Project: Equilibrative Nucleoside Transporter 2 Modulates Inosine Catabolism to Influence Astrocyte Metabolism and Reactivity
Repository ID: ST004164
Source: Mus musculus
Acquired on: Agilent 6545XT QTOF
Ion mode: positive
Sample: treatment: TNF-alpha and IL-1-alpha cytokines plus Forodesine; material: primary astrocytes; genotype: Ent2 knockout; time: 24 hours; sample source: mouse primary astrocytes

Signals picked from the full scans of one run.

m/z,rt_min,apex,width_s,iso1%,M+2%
179.938,0.96,4.4e2,4,-,-
84.996,0.96,4.2e2,4,-,-
434.311,0.96,4.0e2,6,-,-
724.884,0.96,3.1e2,4,-,-
163.959,0.97,6.4e2,8,-,-
72.081,0.97,4.6e2,8,-,-
141.110,0.98,1.5e3,4,-,-
194.117,0.98,1.1e3,10,-,-
104.107,0.98,6.6e2,13,-,-
83.998,0.99,4.1e2,5,-,-
144.016,0.99,3.9e2,3,-,-
104.071,0.99,3.8e2,6,-,-
146.164,1.00,7.5e2,8,-,-
134.063,1.00,4.0e2,6,-,-
492.915,1.00,3.5e2,3,-,-
215.223,1.01,1.3e3,7,-,-
203.222,1.01,6.7e2,7,-,-
473.264,1.01,8.1e2,9,34,-
129.139,1.01,7.2e2,7,-,-
158.165,1.01,5.1e2,11,-,-
182.029,1.01,3.5e2,8,-,-
112.112,1.01,3.1e2,3,-,-
129.102,1.02,6.3e2,12,-,-
135.044,1.02,2.7e2,7,-,-
225.131,1.03,6.4e2,13,-,-
89.108,1.03,3.0e2,5,-,-
367.132,1.04,2.5e2,3,-,-
196.125,1.05,3.0e2,3,-,-
222.112,1.06,3.4e2,12,-,-
116.071,1.09,3.5e2,8,-,-
1072.873,1.09,2.9e2,3,-,-
134.118,1.10,5.2e2,11,-,-
606.940,1.10,2.5e2,5,-,-
388.253,1.11,1.4e3,2,-,-
344.227,1.11,1.3e3,3,-,-
139.087,1.11,1.1e3,4,-,-
323.170,1.11,3.0e2,4,-,-
327.200,1.11,1.2e3,3,-,-
202.179,1.11,8.6e2,3,-,-
300.201,1.11,7.5e2,3,-,-
